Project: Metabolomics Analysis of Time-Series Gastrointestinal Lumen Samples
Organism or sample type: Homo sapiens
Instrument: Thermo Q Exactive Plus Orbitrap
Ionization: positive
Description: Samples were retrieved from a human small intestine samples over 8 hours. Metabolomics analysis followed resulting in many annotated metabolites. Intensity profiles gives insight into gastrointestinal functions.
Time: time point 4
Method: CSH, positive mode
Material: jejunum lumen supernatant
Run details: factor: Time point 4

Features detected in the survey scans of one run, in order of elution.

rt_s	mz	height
80	280.265	1.7e5
80	448.344	1.3e5
80	498.380	1.2e5
80	340.286	4.6e5
80	322.273	3.3e5
81	312.255	5.0e5
81	317.210	4.1e5
81	343.333	2.8e5
81	532.386	2.7e5
81	142.004	2.6e5
81	454.294	2.4e5
81	298.275	1.6e5
81	447.348	1.3e5
81	339.254	1.2e5
81	488.360	7.5e5
81	383.280	4.3e5
81	361.236	3.0e5
81	472.365	2.6e5
81	226.952	2.0e5
81	227.128	2.0e5
81	214.113	1.3e5
81	470.386	1.3e5
81	426.360	1.2e5
81	320.257	1.1e5
82	288.923	3.8e5
82	405.262	2.5e5
82	278.894	1.7e5
82	167.013	1.2e5
82	135.102	5.9e5
82	188.055	1.8e5
83	214.071	1.9e5
83	196.160	1.3e5
83	356.911	1.2e5
83	196.162	1.1e5
83	220.935	2.5e5
83	142.004	2.3e5
83	178.123	1.4e5
83	460.271	1.3e5
83	152.948	1.2e5
83	214.035	4.9e5
83	214.151	2.6e5
83	214.958	1.3e5
83	213.229	1.2e5
83	396.312	1.0e5
84	214.031	4.3e5
84	544.341	7.1e5
84	534.365	6.3e5
84	332.332	1.7e5
85	1510.996	7.9e5
85	580.293	6.7e5
85	214.081	5.9e5
85	1019.137	6.8e5
85	1003.666	5.8e5
86	124.587	7.7e5
86	494.296	5.1e5
86	1506.485	5.0e5
87	1018.639	7.4e5
87	1020.637	5.4e5
87	248.166	4.5e5
87	247.922	4.7e5
87	500.418	3.7e5
88	125.000	7.3e5
88	580.294	6.5e5
88	297.244	3.4e5
88	130.838	2.8e5
88	130.590	7.6e5
88	1274.833	7.2e5
88	130.840	2.0e5
89	520.330	7.5e5
89	949.631	7.2e5
89	1026.666	5.0e5
89	508.342	5.1e5
89	778.999	4.8e5
89	509.345	3.3e5
90	496.421	3.2e5
90	540.380	2.8e5
90	510.276	3.2e5
90	214.106	3.2e5
90	1081.647	2.6e5
90	214.071	2.0e5
91	572.373	7.5e5
91	195.158	2.6e5
91	554.396	2.2e5
91	576.282	2.1e5
91	192.139	1.9e5
91	302.307	1.9e5
91	716.269	1.6e5
91	648.282	1.5e5
91	228.106	1.1e5
91	195.124	3.8e5
91	142.997	2.0e5
91	654.300	1.6e5
92	547.361	1.7e5
92	178.123	1.2e5
92	200.193	1.2e5
92	125.108	1.1e5
92	288.923	2.4e5
92	236.169	1.7e5
92	305.249	1.4e5
92	350.255	1.4e5
92	214.033	5.3e5
92	200.075	1.6e5
92	296.260	1.4e5
92	356.911	1.0e5
93	214.081	6.6e5
93	411.323	1.6e5
93	226.952	1.5e5
93	258.099	1.3e5
93	146.981	1.2e5
93	214.075	3.3e5
93	601.337	2.6e5
93	198.178	2.5e5
93	187.062	2.1e5
93	220.935	1.6e5
93	188.055	1.6e5
93	224.202	1.5e5
93	356.281	1.4e5
93	280.265	1.2e5
94	170.118	3.3e5
94	352.247	3.1e5
94	172.134	2.7e5
94	125.987	2.0e5
94	400.307	1.3e5
94	374.303	1.3e5
94	431.387	1.1e5
94	196.120	1.1e5
94	180.103	1.1e5
94	448.293	2.5e5
94	583.326	2.1e5
94	151.097	1.9e5
94	417.370	1.5e5
94	135.081	1.3e5
95	403.234	2.6e5
95	680.315	2.2e5
95	674.297	1.4e5
95	392.289	1.4e5
95	792.007	3.0e5
95	561.318	2.7e5
95	159.012	2.4e5
96	1017.692	6.0e5
96	541.332	5.7e5
96	523.323	4.5e5
96	566.395	3.7e5
96	184.074	3.1e5
96	580.410	2.8e5
96	552.321	2.5e5
96	136.085	2.4e5
96	625.455	2.0e5
96	130.841	6.9e5
96	606.311	5.6e5
96	1066.192	4.7e5
96	504.347	3.8e5
96	136.082	2.5e5
96	520.342	3.3e5
96	602.298	2.9e5
96	414.170	2.9e5
96	370.433	2.2e5
97	574.433	3.8e5
97	412.343	3.3e5
97	411.324	1.4e5
98	125.591	5.0e5
98	125.594	3.3e5
98	485.348	6.5e5
98	542.444	5.8e5
98	291.233	5.1e5
98	435.252	3.6e5
98	570.355	1.5e5
98	396.349	6.0e5
98	304.181	5.3e5
98	410.364	5.3e5
98	214.146	5.0e5
98	340.286	4.9e5
98	551.358	4.0e5
98	315.181	1.7e5
99	182.191	7.2e5
99	526.316	6.9e5
99	347.200	5.7e5
99	147.081	4.9e5
99	209.118	4.2e5
99	514.412	2.2e5
99	472.364	2.1e5
99	396.313	1.5e5
99	158.024	2.1e5
99	141.004	1.6e5
100	247.207	2.9e5
101	560.313	1.7e5
101	214.035	4.8e5
101	172.134	3.4e5
101	200.075	2.0e5
101	520.342	2.0e5
101	522.403	1.8e5
101	170.118	1.4e5
101	166.098	1.3e5
102	352.247	4.1e5
102	374.303	2.0e5
102	188.129	1.9e5
102	417.370	1.6e5
102	438.299	6.9e5
102	680.314	1.3e5
103	139.123	5.4e5
103	144.983	2.7e5
103	188.055	1.9e5
103	513.366	1.2e5
103	502.341	1.0e5
103	135.102	6.3e5
104	196.180	1.4e5
104	382.297	1.2e5
104	491.294	2.3e5
104	391.226	2.0e5
104	214.110	1.9e5
104	125.987	1.6e5
104	214.958	1.2e5
105	213.228	1.2e5
105	196.179	1.5e5
105	138.128	1.4e5
106	214.149	5.2e5
106	278.894	1.7e5
106	440.316	1.2e5
107	124.087	1.4e5
107	536.373	1.8e5
107	570.356	1.7e5
107	214.116	1.1e5
108	214.146	4.6e5
108	214.071	2.1e5
108	510.562	1.6e5
108	730.285	1.3e5
108	1041.691	6.4e5
108	600.327	6.4e5
108	228.233	1.8e5
108	510.140	1.6e5
108	146.981	1.4e5
108	492.347	1.3e5
108	529.331	1.2e5
108	198.196	1.1e5
109	127.590	5.7e5
109	548.314	4.6e5
109	506.363	3.1e5
109	590.298	3.0e5
109	594.310	2.4e5
109	127.838	2.3e5
109	668.315	1.9e5
109	127.841	1.7e5
109	196.160	1.4e5
109	568.410	1.4e5
109	303.233	1.3e5
109	402.359	4.2e5
109	324.291	2.7e5
110	214.068	1.4e5
110	304.301	3.1e5
111	135.102	6.1e5
111	468.311	4.1e5
111	196.181	1.7e5
111	196.162	1.1e5
111	776.576	1.1e5
112	560.418	4.1e5
112	298.348	1.9e5
112	346.245	1.7e5
112	732.549	1.3e5
112	468.407	1.3e5
113	411.311	4.6e5
113	345.241	6.8e5
113	508.378	6.1e5
113	389.268	5.4e5
113	433.294	4.6e5
113	500.397	4.0e5
113	536.381	3.0e5
113	464.315	2.8e5
113	454.391	2.6e5
113	541.337	2.5e5
113	688.523	2.1e5
113	198.197	1.2e5
114	214.081	7.5e5
114	600.470	5.0e5
114	644.497	3.5e5
114	198.177	2.5e5
114	498.417	2.1e5
114	135.081	2.0e5
114	367.286	1.4e5
114	357.301	1.2e5
114	288.197	1.2e5
114	460.271	1.5e5
115	556.444	5.0e5
115	326.379	3.5e5
116	512.417	5.9e5
116	468.391	7.2e5
116	214.036	3.4e5
117	278.894	2.0e5
117	413.268	1.2e5
117	452.396	1.1e5
117	380.338	7.1e5
117	214.147	5.0e5
117	536.373	4.9e5
117	194.118	4.5e5
117	319.285	2.4e5
117	408.370	1.8e5
117	363.312	1.8e5
117	320.317	1.7e5
117	216.924	1.5e5
117	214.113	1.3e5
117	364.343	1.3e5
118	288.923	5.1e5
118	336.312	3.4e5
118	275.259	2.3e5
118	292.286	1.3e5
118	498.417	1.2e5
118	252.047	1.1e5
119	214.031	4.5e5
119	346.882	1.3e5
119	342.338	1.1e5
120	220.935	3.0e5
120	258.099	1.5e5
120	439.304	1.3e5
120	434.297	1.1e5
120	139.123	5.2e5
120	462.381	1.1e5
120	424.898	1.0e5
120	214.149	4.3e5
120	149.024	2.0e5
120	500.324	1.6e5
121	122.097	1.1e5
122	425.268	1.4e5
122	546.355	2.3e5
123	456.297	1.7e5
123	135.102	5.8e5
123	214.068	1.5e5
124	285.222	1.5e5
124	214.032	4.8e5
124	226.952	3.6e5
124	306.301	1.6e5
125	196.162	1.3e5
125	334.333	1.6e5
125	125.108	1.5e5
125	289.275	1.3e5
126	180.160	1.4e5
126	228.197	1.1e5
126	482.326	1.5e5
126	403.355	1.3e5
126	139.123	5.0e5
126	360.364	1.3e5
126	337.275	1.1e5
127	393.242	3.6e5
127	355.286	3.2e5
127	372.312	1.8e5
127	263.238	1.6e5
127	507.226	1.5e5
127	439.238	1.3e5
128	401.268	3.9e5
128	396.312	1.0e5
129	356.911	2.1e5
129	283.276	1.0e5
129	196.160	1.4e5
130	164.931	1.1e5
130	187.058	1.7e5
130	198.197	1.2e5
131	214.071	2.1e5
131	409.168	1.8e5
131	477.156	1.6e5
131	545.144	1.2e5
131	415.185	1.1e5
131	403.354	4.3e5
131	187.062	2.8e5
131	436.344	2.7e5
131	236.168	2.4e5
131	300.291	2.1e5
131	320.259	1.5e5
131	347.197	1.4e5
131	343.333	1.4e5
131	341.180	1.3e5
132	407.270	4.2e5
132	550.389	4.1e5
132	492.354	1.9e5
132	379.239	2.4e5
132	582.427	1.7e5
132	564.328	1.1e5
133	524.602	7.0e5
133	563.333	3.1e5
133	214.110	2.5e5
133	464.324	1.7e5
133	606.311	1.4e5
133	543.348	7.0e5
133	525.413	5.1e5
133	521.074	4.8e5
133	527.702	4.6e5
133	184.074	3.9e5
133	554.338	2.3e5
133	550.368	1.7e5
133	572.328	1.5e5
133	524.580	7.8e5
133	442.354	5.7e5
133	214.033	5.7e5
133	805.030	4.6e5
133	546.856	4.5e5
133	627.473	4.4e5
133	842.031	4.3e5
133	214.145	4.3e5
133	443.358	3.3e5
133	1066.713	3.0e5
133	372.312	2.6e5
133	131.592	2.2e5
134	1593.085	6.0e5
